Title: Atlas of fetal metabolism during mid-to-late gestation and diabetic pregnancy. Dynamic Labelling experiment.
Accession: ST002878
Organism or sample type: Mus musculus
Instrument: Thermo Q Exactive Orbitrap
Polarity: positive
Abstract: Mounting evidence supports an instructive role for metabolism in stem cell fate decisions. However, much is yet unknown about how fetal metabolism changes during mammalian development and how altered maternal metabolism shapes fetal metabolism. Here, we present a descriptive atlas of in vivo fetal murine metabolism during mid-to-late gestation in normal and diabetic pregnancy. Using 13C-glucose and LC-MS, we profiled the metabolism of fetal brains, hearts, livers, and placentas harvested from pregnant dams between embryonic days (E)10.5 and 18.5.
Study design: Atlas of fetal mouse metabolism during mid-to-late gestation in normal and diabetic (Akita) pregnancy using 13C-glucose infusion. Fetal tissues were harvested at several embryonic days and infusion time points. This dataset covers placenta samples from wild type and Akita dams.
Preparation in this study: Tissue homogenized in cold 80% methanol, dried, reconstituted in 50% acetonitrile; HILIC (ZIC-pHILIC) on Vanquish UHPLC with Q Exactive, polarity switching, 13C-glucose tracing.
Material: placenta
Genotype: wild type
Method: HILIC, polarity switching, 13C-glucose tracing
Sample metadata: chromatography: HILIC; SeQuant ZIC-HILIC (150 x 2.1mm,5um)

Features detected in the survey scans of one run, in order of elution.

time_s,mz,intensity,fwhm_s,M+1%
483,205.0548,5.3e4,25,-
483,114.0551,5.1e4,25,-
483,425.0430,4.5e4,28,-
483,133.0970,4.0e4,19,-
483,170.0422,3.9e4,19,-
483,276.1657,3.0e4,31,-
483,454.1005,2.8e4,16,-
483,112.1163,2.7e4,47,-
483,246.0791,2.6e4,28,-
483,130.0974,2.6e4,22,-
483,183.8740,2.4e4,25,-
483,157.0605,2.2e4,25,-
483,146.0810,2.1e4,103,-
483,137.0547,2.1e4,19,-
483,408.2328,2.0e4,22,-
483,141.0657,1.7e4,25,-
483,98.9804,1.6e4,25,-
483,381.1022,1.4e4,16,-
483,119.0855,1.0e4,80,-
486,218.1495,1.0e5,19,-
486,184.0889,7.9e4,25,-
486,356.0313,5.2e4,22,-
486,71.0711,8.8e3,16,-
490,360.1491,9.9e4,25,19
490,113.0000,8.9e4,16,-
490,389.1201,8.9e4,22,-
490,298.0960,7.9e4,16,-
490,297.0339,7.4e4,25,-
490,325.1118,6.0e4,25,-
490,480.0994,5.8e4,13,-
490,88.1125,5.7e4,16,-
490,285.1187,3.3e4,28,-
490,351.2113,3.1e4,16,-
490,507.1093,3.0e4,13,-
490,163.0599,2.3e4,13,-
490,257.1487,2.0e4,187,-
490,106.0865,1.8e4,868,-
490,141.1133,1.8e4,106,-
490,283.1645,1.6e4,86,-
493,86.0970,7.5e4,16,-
